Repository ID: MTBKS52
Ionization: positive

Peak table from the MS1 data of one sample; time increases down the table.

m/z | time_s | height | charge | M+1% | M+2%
111.023 | 261 | 3.3e1 | - | - | -
141.962 | 262 | 2.8e1 | - | - | -
608.912 | 262 | 1.4e1 | - | - | -
105.038 | 263 | 6.8e1 | - | - | -
130.010 | 263 | 1.5e1 | - | - | -
811.039 | 263 | 5.9e1 | - | - | -
186.950 | 263 | 2.0e1 | - | - | -
202.089 | 264 | 2.3e1 | - | - | -
147.042 | 264 | 1.4e1 | - | - | -
771.144 | 264 | 4.7e1 | - | - | -
679.042 | 265 | 7.5e1 | - | - | -
801.117 | 265 | 5.1e1 | - | - | -
809.108 | 265 | 3.9e1 | - | - | -
1466.136 | 265 | 1.7e1 | - | - | -
835.107 | 265 | 1.7e1 | - | - | -
647.097 | 265 | 5.7e1 | - | - | -
841.048 | 265 | 5.4e1 | 1 | 43 | -
1464.142 | 265 | 4.6e1 | - | - | -
373.225 | 265 | 4.6e1 | - | - | -
820.141 | 265 | 3.9e1 | - | - | -
1302.116 | 265 | 3.1e1 | 1 | 100 | -
803.115 | 265 | 2.9e1 | - | - | -
648.111 | 265 | 2.4e1 | - | - | -
651.566 | 265 | 2.1e1 | - | - | -
177.051 | 265 | 2.1e1 | - | - | -
609.223 | 265 | 1.7e1 | - | - | -
219.096 | 266 | 7.1e1 | - | - | -
628.588 | 266 | 4.3e1 | - | - | -
802.111 | 266 | 3.1e1 | - | - | -
235.175 | 266 | 3.0e1 | - | - | -
578.113 | 266 | 1.3e1 | - | - | -
804.371 | 267 | 2.9e1 | - | - | -
158.001 | 267 | 2.9e1 | - | - | -
339.052 | 267 | 1.8e1 | - | - | -
111.985 | 267 | 1.6e1 | - | - | -
579.135 | 268 | 7.2e1 | - | - | -
186.953 | 268 | 3.0e1 | - | - | -
209.078 | 268 | 2.4e1 | - | - | -
496.183 | 269 | 7.7e1 | - | - | -
737.014 | 269 | 6.6e1 | 3 | 67 | -
